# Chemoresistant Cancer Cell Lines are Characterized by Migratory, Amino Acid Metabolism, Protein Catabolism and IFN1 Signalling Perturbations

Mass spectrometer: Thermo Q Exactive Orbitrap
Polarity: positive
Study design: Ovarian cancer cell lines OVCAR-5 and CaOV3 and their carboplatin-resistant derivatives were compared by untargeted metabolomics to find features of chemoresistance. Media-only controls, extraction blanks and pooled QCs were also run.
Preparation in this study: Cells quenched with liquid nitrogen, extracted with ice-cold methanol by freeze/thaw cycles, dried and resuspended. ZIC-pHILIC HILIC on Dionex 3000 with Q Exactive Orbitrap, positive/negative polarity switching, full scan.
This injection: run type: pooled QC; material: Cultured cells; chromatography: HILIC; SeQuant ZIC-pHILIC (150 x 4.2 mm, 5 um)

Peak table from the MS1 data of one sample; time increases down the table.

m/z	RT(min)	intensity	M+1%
962.6084	15.63	1.0e6	-
762.7113	15.63	1.0e6	-
820.6713	15.63	9.7e5	-
612.7347	15.63	9.5e5	-
960.6129	15.63	9.2e5	-
698.7138	15.63	9.1e5	-
346.8162	15.63	8.9e5	-
474.7887	15.63	8.6e5	-
229.9416	15.63	8.5e5	-
470.7458	15.63	8.4e5	-
703.4986	15.63	8.3e5	-
672.6897	15.63	8.2e5	-
516.7545	15.63	8.0e5	-
900.6618	15.63	7.9e5	-
474.8362	15.64	5.2e6	-
330.8501	15.64	3.9e6	-
476.8331	15.64	3.6e6	-
390.8536	15.64	3.6e6	-
412.8353	15.64	3.4e6	-
496.8196	15.64	3.4e6	-
618.7736	15.64	2.6e6	-
616.7763	15.64	2.5e6	-
248.9125	15.64	2.5e6	-
414.8326	15.64	2.4e6	-
644.7980	15.64	2.2e6	-
392.8510	15.64	2.2e6	-
638.7592	15.64	2.1e6	-
498.8168	15.64	2.1e6	-
560.8156	15.64	2.1e6	-
556.7744	15.64	2.0e6	-
784.7432	15.64	1.8e6	-
308.8680	15.64	1.7e6	-
786.7386	15.64	1.7e6	-
700.7605	15.64	1.7e6	-
760.7140	15.64	1.6e6	-
702.7568	15.64	1.6e6	-
870.7205	15.64	1.5e6	-
928.6802	15.64	1.5e6	-
640.7557	15.64	1.5e6	-
844.6964	15.64	1.5e6	-
248.8647	15.64	1.4e6	-
986.6380	15.64	1.4e6	-
554.7777	15.64	1.3e6	-
333.9089	15.64	1.1e6	-
722.7406	15.64	1.1e6	-
842.7011	15.64	1.1e6	-
724.7387	15.64	1.1e6	-
250.9093	15.64	9.9e5	-
808.7207	15.64	9.6e5	-
620.7717	15.64	9.3e5	-
1010.6663	15.64	8.9e5	-
188.9093	15.66	5.1e6	-
332.8948	15.66	4.6e6	-
352.8316	15.66	4.6e6	-
642.8006	15.66	3.7e6	-
390.8277	15.66	3.6e6	-
272.8912	15.66	3.4e6	-
558.8177	15.66	3.2e6	-
664.7820	15.66	2.8e6	-
580.8005	15.66	2.7e6	-
456.7992	15.66	2.6e6	-
392.8249	15.66	2.4e6	-
726.7835	15.66	2.2e6	-
812.7606	15.66	2.0e6	-
728.7798	15.66	1.9e6	-
458.7959	15.66	1.8e6	-
582.7974	15.66	1.7e6	-
434.8175	15.66	1.7e6	-
334.8916	15.66	1.6e6	-
666.7793	15.66	1.6e6	-
748.7643	15.66	1.4e6	-
868.7236	15.66	1.3e6	-
952.7067	15.66	1.3e6	-
267.9369	15.66	1.3e6	-
1038.6857	15.66	1.2e6	-
1036.6872	15.66	1.2e6	-
832.7466	15.66	1.2e6	-
436.8148	15.66	1.2e6	-
120.0033	15.66	1.1e6	-
518.8006	15.66	1.0e6	-
668.8246	15.67	5.3e6	14
584.8420	15.67	5.1e6	12
438.8596	15.67	5.1e6	-
416.8772	15.67	4.5e6	-
460.8413	15.67	4.0e6	-
356.8734	15.67	3.3e6	-
334.8659	15.67	2.5e6	-
810.7674	15.67	2.3e6	-
894.7471	15.67	2.2e6	-
400.8375	15.67	2.2e6	-
544.8271	15.67	2.1e6	-
440.8572	15.67	2.0e6	-
978.7292	15.67	1.9e6	-
378.8555	15.67	1.8e6	-
482.8230	15.67	1.5e6	-
1062.7151	15.67	1.5e6	-
980.7275	15.67	1.4e6	-
418.8743	15.67	1.3e6	-
323.9186	15.67	1.2e6	-
896.7456	15.67	1.2e6	-
462.8392	15.67	1.2e6	-
1064.7122	15.67	1.0e6	-
283.9266	15.67	9.2e5	-
440.8298	15.67	8.7e5	-
1086.6930	15.67	8.4e5	-
1146.6830	15.67	8.1e5	-
606.8247	15.69	4.4e6	10
690.8060	15.69	4.2e6	-
836.7883	15.69	3.6e6	15
752.8069	15.69	3.6e6	-
209.9788	15.69	3.3e6	-
774.7881	15.69	3.2e6	-
920.7710	15.69	3.0e6	-
1004.7556	15.69	2.6e6	-
858.7709	15.69	2.5e6	-
628.8056	15.69	2.4e6	-
438.8331	15.69	2.4e6	-
504.8051	15.69	2.2e6	-
1110.7192	15.69	2.1e6	-
275.9507	15.69	2.1e6	-
524.8397	15.69	2.0e6	-
692.8035	15.69	1.7e6	-
1194.7018	15.69	1.6e6	-
942.7521	15.69	1.5e6	-
754.8027	15.69	1.3e6	-
776.7862	15.69	1.3e6	-
1026.7346	15.69	1.3e6	-
787.8061	15.69	1.2e6	-
922.7690	15.69	1.1e6	-
1006.7527	15.69	1.1e6	-
566.8050	15.69	9.7e5	-
1090.7341	15.69	9.2e5	-
796.7694	15.69	8.8e5	-
367.9083	15.69	8.7e5	-
849.8198	15.69	8.6e5	-
198.0853	15.69	8.6e5	-
933.8018	15.69	8.0e5	-
513.8914	15.69	8.0e5	-
176.1032	15.70	3.7e6	-
128.9435	15.70	2.6e6	-
1088.7363	15.70	2.0e6	-
860.7741	15.70	1.1e6	-
818.8027	15.70	9.8e5	-
871.7909	15.70	9.2e5	-
443.9095	15.70	9.1e5	-
712.7873	15.70	8.8e5	-
1112.7179	15.70	8.8e5	-
128.9380	15.72	1.8e6	-
156.9849	15.72	1.7e6	-
315.9423	15.72	1.5e6	-
703.8301	15.72	1.1e6	-
589.8979	15.72	1.1e6	-
128.9934	15.72	1.0e6	-
159.9959	15.73	4.2e6	-
561.8971	15.73	2.6e6	-
707.8787	15.73	2.3e6	-
791.8608	15.73	1.9e6	-
623.8978	15.73	1.9e6	-
499.8971	15.73	1.3e6	-
981.8071	15.73	1.3e6	-
225.9675	15.73	1.3e6	-
712.3537	15.73	1.2e6	-
880.3174	15.73	8.6e5	-
265.9599	15.75	3.6e6	-
539.9157	15.75	3.6e6	-
393.9321	15.75	2.6e6	-
645.8798	15.75	2.5e6	-
128.9705	15.75	2.3e6	-
437.8959	15.75	2.2e6	-
813.8446	15.75	2.0e6	-
897.8255	15.75	2.0e6	-
371.9243	15.75	1.9e6	-
477.9171	15.75	1.7e6	-
309.9501	15.75	1.6e6	-
959.8249	15.75	1.5e6	-
843.3043	15.75	1.4e6	-
849.3162	15.75	1.3e6	-
681.3536	15.75	1.1e6	-
875.8437	15.75	1.1e6	-
667.8606	15.75	1.1e6	-
159.0764	15.75	1.1e6	-
1149.7710	15.75	1.0e6	-
415.9144	15.75	1.0e6	-
1127.7899	15.75	1.0e6	-
583.8799	15.75	9.9e5	-
477.8876	15.75	9.8e5	-
696.8540	15.75	9.6e5	-
88.9784	15.75	8.2e5	-
729.8606	15.76	2.0e6	-
1065.7882	15.76	1.2e6	-
455.9333	15.76	1.2e6	-
723.3445	15.76	1.1e6	-
670.3634	15.76	1.1e6	-
754.3452	15.76	9.7e5	-
543.8620	15.76	9.1e5	-
628.3726	15.76	8.7e5	-
891.3081	15.76	8.4e5	-
751.8418	15.76	8.1e5	-
150.0140	15.78	2.0e6	-
807.3278	15.78	1.4e6	-
